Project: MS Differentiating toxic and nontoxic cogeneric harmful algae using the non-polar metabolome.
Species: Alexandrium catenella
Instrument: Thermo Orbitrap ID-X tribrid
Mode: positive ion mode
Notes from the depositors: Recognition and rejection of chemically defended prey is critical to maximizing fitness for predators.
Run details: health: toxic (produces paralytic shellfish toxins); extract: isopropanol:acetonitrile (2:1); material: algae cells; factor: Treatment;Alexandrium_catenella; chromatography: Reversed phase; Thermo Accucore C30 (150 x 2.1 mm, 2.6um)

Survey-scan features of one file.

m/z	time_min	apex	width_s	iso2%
1858.584	8.40	5.0e5	2	-
1193.951	8.40	3.9e5	3	-
413.266	8.40	3.9e5	3	-
948.780	8.41	1.0e6	3	-
1805.552	8.41	8.2e5	3	62
1785.496	8.41	4.1e5	2	-
1071.915	8.41	3.9e5	3	-
968.864	8.42	2.5e6	3	-
1780.541	8.42	1.2e6	3	-
1760.492	8.42	8.1e5	2	-
835.758	8.42	7.2e5	7	-
1753.522	8.42	6.8e5	3	-
1755.537	8.43	3.6e6	3	90
1729.522	8.43	2.9e6	3	-
1703.507	8.43	2.3e6	4	-
890.817	8.43	1.8e6	4	-
921.713	8.43	5.9e5	2	-
880.796	8.43	5.8e5	2	-
1728.510	8.43	5.7e5	4	-
904.833	8.44	4.2e6	4	-
1684.462	8.44	3.7e6	3	86
889.797	8.44	1.8e6	6	-
1677.491	8.44	1.7e6	4	-
1732.532	8.44	1.1e6	3	-
1114.901	8.44	1.1e6	7	-
831.744	8.44	6.4e5	6	-
1661.456	8.45	1.7e6	8	-
1809.538	8.45	8.7e5	2	105
603.535	8.46	2.9e6	5	-
895.843	8.47	2.0e6	7	-
854.759	8.47	1.9e6	5	-
816.085	8.47	5.9e5	7	-
841.783	8.48	5.3e5	6	-
577.519	8.49	4.0e6	6	-
1660.453	8.49	3.5e6	7	-
173.448	8.49	2.7e6	7	-
1024.833	8.49	2.2e6	6	-
1942.522	8.49	1.8e6	4	-
821.744	8.49	8.7e5	4	-
878.817	8.50	2.5e6	6	-
863.781	8.50	1.7e6	4	-
1576.448	8.50	1.7e6	2	-
868.824	8.50	1.1e6	4	-
1213.032	8.50	1.1e6	6	-
1280.958	8.50	9.5e5	6	-
1850.493	8.50	7.5e5	4	-
829.506	8.50	6.3e5	6	-
806.727	8.50	5.5e5	2	-
1632.431	8.51	4.4e6	6	80
829.716	8.51	2.1e6	5	-
864.802	8.51	1.1e6	8	-
908.807	8.52	3.1e6	4	-
851.789	8.52	2.7e6	3	-
894.754	8.52	1.3e6	2	-
1687.472	8.52	1.0e6	4	-
801.695	8.52	9.5e5	5	-
880.833	8.53	2.8e6	6	-
1140.917	8.53	2.0e6	11	-
879.820	8.53	1.9e6	6	-
1729.522	8.53	1.2e6	3	-
1606.415	8.53	1.1e6	4	-
927.813	8.53	1.0e6	5	-
1114.900	8.53	8.9e5	4	-
1214.035	8.53	8.5e5	8	-
1000.833	8.54	1.9e6	6	-
886.786	8.54	1.7e6	4	-
882.791	8.54	1.5e6	3	-
1703.506	8.54	8.1e5	2	-
998.817	8.54	7.9e5	3	-
1731.536	8.55	3.4e6	4	95
971.883	8.55	1.1e6	3	-
575.503	8.55	7.5e5	4	-
551.503	8.55	6.9e5	2	-
1736.492	8.55	6.0e5	4	-
902.817	8.56	2.9e6	7	-
1076.864	8.56	1.8e6	4	-
1710.477	8.56	1.6e6	4	67
930.849	8.56	1.2e6	5	-
904.745	8.56	6.3e5	4	-
1758.553	8.56	6.2e5	3	-
968.864	8.57	1.5e6	4	-
887.789	8.57	8.9e5	4	-
982.880	8.57	8.7e5	4	-
1213.010	8.57	7.9e5	6	-
860.770	8.57	5.4e5	7	-
1269.983	8.57	4.9e5	4	-
947.729	8.57	4.4e5	3	-
1147.888	8.57	1.5e6	4	39
1117.920	8.57	8.8e5	12	-
1093.920	8.57	7.4e5	4	-
1092.916	8.57	6.0e5	6	-
903.741	8.58	9.7e5	4	-
1171.966	8.58	4.3e5	5	-
1887.554	8.58	4.2e5	3	-
1227.026	8.58	4.2e5	6	-
728.659	8.59	9.4e5	4	-
1960.635	8.59	5.7e5	4	-
1882.556	8.59	3.9e5	2	-
810.755	8.60	6.1e5	5	-
1159.866	8.61	4.3e6	4	42
1239.005	8.61	4.2e6	4	40
1182.942	8.61	1.6e6	3	37
1116.917	8.61	1.1e6	9	-
1181.922	8.61	7.0e5	4	-
927.821	8.61	4.8e5	3	-
1170.963	8.61	4.4e5	6	-
1175.840	8.61	4.3e5	4	-
1210.973	8.61	4.1e5	3	-
862.786	8.62	4.3e6	6	18
976.833	8.62	3.8e6	4	11
1198.974	8.62	3.8e6	4	33
1133.851	8.62	3.1e6	4	32
1212.989	8.62	2.7e6	3	32
1985.647	8.62	9.0e5	4	93
1067.904	8.62	5.8e5	13	-
928.833	8.62	4.8e5	6	-
1060.927	8.62	4.7e5	3	-
1961.638	8.62	4.2e5	4	-
1991.607	8.62	3.8e5	5	-
888.801	8.62	3.8e5	7	-
905.757	8.63	7.0e5	6	-
1733.545	8.64	8.8e5	4	-
910.823	8.65	4.4e6	4	22
970.880	8.65	1.6e6	5	24
984.896	8.65	1.3e6	5	25
1807.569	8.66	1.6e6	4	83
954.885	8.66	5.8e5	5	-
1760.493	8.66	4.4e5	5	-
971.747	8.66	4.3e5	4	-
1781.554	8.67	3.4e6	4	88
978.849	8.67	2.9e6	6	-
1756.542	8.67	2.5e6	4	28
1011.905	8.67	1.4e6	5	-
1755.538	8.67	1.4e6	4	-
1786.509	8.67	1.0e6	4	70
980.901	8.67	8.4e5	4	-
1883.601	8.67	8.4e5	7	104
1079.898	8.67	4.8e5	5	-
836.771	8.68	3.4e6	4	14
884.807	8.68	2.3e6	4	16
1862.541	8.68	7.1e5	5	-
1813.528	8.68	5.5e5	3	-
700.628	8.68	4.5e5	8	-
1857.585	8.68	3.6e6	4	99
894.755	8.68	2.5e6	3	-
896.771	8.68	1.7e6	3	-
974.817	8.68	1.6e6	4	-
392.288	8.68	1.3e6	21	-
868.739	8.68	1.2e6	4	-
1836.525	8.68	1.1e6	5	101
173.449	8.68	9.3e5	4	-
1006.880	8.68	9.1e5	4	-
966.849	8.68	9.1e5	5	-
794.724	8.68	9.1e5	3	-
948.802	8.68	8.2e5	4	-
997.744	8.68	7.7e5	3	-
993.868	8.68	5.5e5	6	-
992.864	8.68	5.4e5	5	-
965.828	8.68	5.1e5	3	-
938.818	8.68	4.6e5	3	-
750.559	8.68	4.5e5	17	-
953.837	8.69	3.2e6	6	-
1023.905	8.69	1.0e6	4	-
1066.901	8.69	1.0e6	10	-
579.535	8.69	6.7e5	4	-
966.832	8.69	5.1e5	5	-
1040.885	8.69	4.0e5	8	-
372.319	8.69	3.8e5	7	-
1144.948	8.70	1.2e6	11	40
945.731	8.70	8.1e5	4	-
1119.936	8.70	5.5e5	8	-
391.284	8.71	4.2e6	19	-
1052.864	8.71	4.8e5	5	-
1909.616	8.72	2.3e6	3	87
754.729	8.72	7.8e5	4	-
1914.572	8.72	6.0e5	3	82
1034.854	8.72	5.3e5	3	-
1053.868	8.72	5.1e5	3	-
464.373	8.72	4.6e5	10	-
969.868	8.72	4.5e5	4	-
1098.942	8.73	1.2e6	4	32
1112.958	8.73	1.1e6	4	34
1935.632	8.73	9.1e5	3	96
1118.932	8.73	8.7e5	9	-
1045.899	8.73	4.3e5	4	-
1957.575	8.73	4.0e5	4	105
1987.663	8.74	1.6e6	3	100
1033.819	8.74	9.2e5	4	21
1069.920	8.74	5.7e5	9	-
459.424	8.74	3.8e5	13	-
1046.911	8.75	4.1e6	4	33
1060.927	8.75	3.4e6	4	27
1031.883	8.75	2.0e6	4	-
1961.648	8.75	1.0e6	4	89
1058.911	8.75	7.7e5	4	-
794.723	8.75	4.9e5	3	-
869.743	8.75	4.7e5	3	-
1992.619	8.75	3.8e5	4	-
279.159	8.76	8.4e5	19	-
1121.951	8.76	7.9e5	7	-
458.420	8.76	7.1e5	9	-
1044.895	8.76	5.2e5	4	-
1966.604	8.76	4.0e5	2	67
1837.607	8.76	4.0e5	2	-
728.634	8.76	3.9e5	4	-
981.788	8.77	3.4e6	4	30
1023.778	8.77	8.1e5	5	-
1075.791	8.77	4.5e5	4	-
492.405	8.78	3.1e6	8	-
1169.951	8.78	2.2e6	10	-
1194.964	8.78	1.4e6	12	46
1068.917	8.78	8.3e5	7	-
1095.936	8.78	5.6e5	8	-
1120.948	8.79	1.0e6	4	-
1026.849	8.79	8.5e5	5	-
1173.903	8.79	6.3e5	5	-
369.352	8.79	6.2e5	4	-
338.342	8.79	4.1e5	19	-
448.327	8.79	4.1e5	8	-
1411.204	8.79	1.6e6	3	60
413.266	8.79	7.8e5	4	-
952.833	8.80	2.7e6	3	27
1168.948	8.80	2.3e6	15	-
1000.833	8.80	1.0e6	4	-
493.408	8.80	9.3e5	9	-
1175.918	8.80	4.0e5	2	-
825.774	8.80	4.0e5	4	-
907.773	8.81	2.1e6	3	19
1573.386	8.81	8.9e5	3	55
894.755	8.81	7.7e5	3	-
1862.619	8.81	4.2e5	3	46
1578.343	8.81	4.0e5	2	-
1836.603	8.81	4.0e5	6	-
922.786	8.82	2.6e6	2	-
900.802	8.82	1.4e6	4	-
949.745	8.82	7.1e5	2	-
958.880	8.82	6.0e5	3	-
897.731	8.82	5.3e5	3	-
869.744	8.82	4.0e5	2	-
986.911	8.83	3.9e6	3	24
918.849	8.83	1.4e6	4	-
930.849	8.83	9.7e5	6	-
932.864	8.84	3.9e6	8	-
917.828	8.84	1.6e6	6	-
1766.540	8.84	9.4e5	2	-
890.817	8.84	7.8e5	8	-
1786.588	8.84	4.8e5	3	-
884.231	8.85	6.6e5	5	-
603.535	8.86	2.0e6	5	-
173.448	8.86	1.8e6	8	-
604.538	8.86	1.3e6	7	-
860.774	8.86	9.8e5	4	-
908.807	8.87	3.4e6	6	-
918.832	8.87	1.1e6	6	-
1767.575	8.87	9.5e5	4	62
869.466	8.87	7.3e5	6	-
885.246	8.87	5.0e5	3	-
173.449	8.88	2.1e6	4	-
859.774	8.88	8.8e5	7	-
1850.488	8.88	6.4e5	7	-
1783.620	8.88	6.4e5	3	-
1742.562	8.89	9.3e5	4	-
841.762	8.89	5.1e5	4	-
551.503	8.90	4.1e6	5	-
881.817	8.90	7.3e5	6	-
857.886	8.90	5.9e5	4	-
843.774	8.90	4.4e5	3	-
891.812	8.90	1.1e6	7	-
1267.079	8.90	7.8e5	8	-
1714.509	8.91	4.1e6	8	97
882.791	8.91	2.6e6	7	-
892.833	8.92	1.5e6	5	-
549.488	8.92	7.3e5	4	-
1052.864	8.92	6.7e5	3	-
1498.359	8.92	4.3e5	3	-
1069.920	8.92	4.2e5	12	-
906.849	8.93	3.9e6	5	-
908.863	8.93	2.6e6	3	-
936.838	8.93	1.4e6	5	-
1662.478	8.93	6.7e5	3	-
1688.494	8.94	4.3e6	4	72
894.849	8.94	4.1e6	4	21
962.854	8.94	8.9e5	5	-
1147.967	8.94	7.4e5	6	-
923.729	8.94	7.3e5	3	-
1026.849	8.95	1.4e6	4	-
1120.948	8.95	1.3e6	8	-
1241.063	8.95	9.5e5	6	-
1195.967	8.95	7.3e5	2	-
871.716	8.95	5.1e5	4	-
1002.849	8.96	1.3e6	4	-
829.726	8.96	1.0e6	5	-
1146.964	8.96	6.3e5	15	-
862.786	8.96	5.2e5	2	-
436.342	8.96	4.8e5	18	-
949.744	8.96	3.9e5	4	-
1020.917	8.97	6.4e5	5	-
978.864	8.97	5.0e5	4	-
742.650	8.97	3.8e5	4	-
1170.963	8.98	2.5e6	6	42
897.731	8.98	4.0e5	4	-
1684.249	8.98	3.8e5	3	67
1122.954	8.98	3.8e5	2	-
1175.919	8.99	7.6e5	4	-
1068.917	8.99	5.6e5	13	-
931.773	8.99	5.2e5	4	-
894.755	9.01	2.8e6	2	-
896.770	9.01	2.4e6	3	-
868.739	9.01	1.8e6	2	-
968.770	9.01	1.6e6	3	-
948.802	9.01	1.3e6	2	-
794.724	9.01	1.3e6	2	-
874.787	9.01	9.2e5	3	-
886.692	9.01	7.9e5	3	-
872.771	9.01	7.6e5	3	-
846.755	9.01	7.5e5	3	-
940.739	9.01	6.7e5	2	-
840.708	9.01	5.0e5	3	-
914.724	9.01	4.9e5	3	-
700.628	9.01	4.6e5	3	-
853.726	9.01	4.5e5	3	-
827.710	9.01	4.3e5	2	-
1161.882	9.02	2.4e6	4	37
1227.005	9.02	9.0e5	4	38
414.270	9.02	4.2e5	7	-
992.843	9.02	4.1e5	6	34
1241.021	9.03	7.0e5	4	48
1196.979	9.04	2.1e6	15	-
1201.934	9.04	6.8e5	10	45
1099.888	9.05	1.7e6	8	26
1165.010	9.05	9.1e5	8	36
1179.026	9.05	6.3e5	8	-
990.936	9.05	4.1e5	4	32
1094.932	9.06	4.5e6	10	27
928.833	9.08	3.2e6	4	18
1028.864	9.08	6.6e5	4	-
983.804	9.09	3.8e6	5	27
1048.927	9.09	3.0e6	5	30
1062.942	9.09	2.0e6	5	27
981.858	9.09	2.0e6	4	-
1197.983	9.09	2.0e6	15	-
972.896	9.09	1.5e6	5	19
864.802	9.09	1.5e6	5	23
1006.880	9.09	9.0e5	4	-
912.838	9.09	6.8e5	4	-
994.880	9.09	5.5e5	6	-
907.773	9.10	1.3e6	6	21
986.911	9.10	9.2e5	5	27
1913.647	9.10	6.4e5	4	97
1072.948	9.11	1.2e6	5	22
1887.632	9.11	7.2e5	3	-
1893.590	9.11	5.4e5	3	28
973.762	9.12	6.7e5	5	19
808.776	9.13	4.1e6	4	16
1098.955	9.13	1.2e6	7	-
1020.917	9.13	9.5e5	3	-
813.731	9.13	6.9e5	5	14
1046.932	9.13	6.2e5	7	-
878.854	9.13	6.0e5	4	-
960.798	9.13	5.7e5	5	-
922.786	9.13	1.9e6	3	-
848.770	9.13	1.4e6	3	-
894.755	9.13	1.1e6	2	-
1172.979	9.13	5.4e5	7	-
897.774	9.13	5.3e5	3	-
968.770	9.13	5.3e5	4	-
794.724	9.13	5.1e5	4	-
892.870	9.13	4.9e5	4	-
886.692	9.13	4.8e5	3	-
1070.932	9.13	4.7e5	7	-
869.743	9.13	4.4e5	4	-
914.723	9.13	4.1e5	3	-
782.760	9.14	3.2e6	4	14
862.822	9.14	3.2e6	4	18
1222.995	9.14	1.6e6	10	-
787.715	9.14	9.1e5	4	18
946.917	9.14	6.0e5	4	18
1181.042	9.14	5.1e5	8	-
1227.950	9.14	4.2e5	10	-
1030.880	9.15	4.0e6	4	25
1096.948	9.15	3.7e6	7	-
926.818	9.15	1.1e6	5	13
1101.903	9.15	1.1e6	7	-
852.838	9.15	7.5e5	4	16
932.901	9.15	7.3e5	5	31
867.778	9.15	6.1e5	4	-
866.854	9.15	5.8e5	4	21
1149.983	9.16	2.3e6	6	13
1088.958	9.16	8.6e5	5	32
1153.935	9.16	8.4e5	6	37
1174.994	9.16	6.9e5	6	39
836.807	9.16	6.7e5	5	25
1035.835	9.16	4.7e5	5	26
1219.057	9.16	4.6e5	6	39
1074.942	9.17	9.6e5	5	35
1167.026	9.17	7.5e5	7	36
922.786	9.18	2.0e6	2	18
1009.819	9.18	1.7e6	5	28
848.770	9.18	1.6e6	3	-
822.755	9.18	1.5e6	2	5
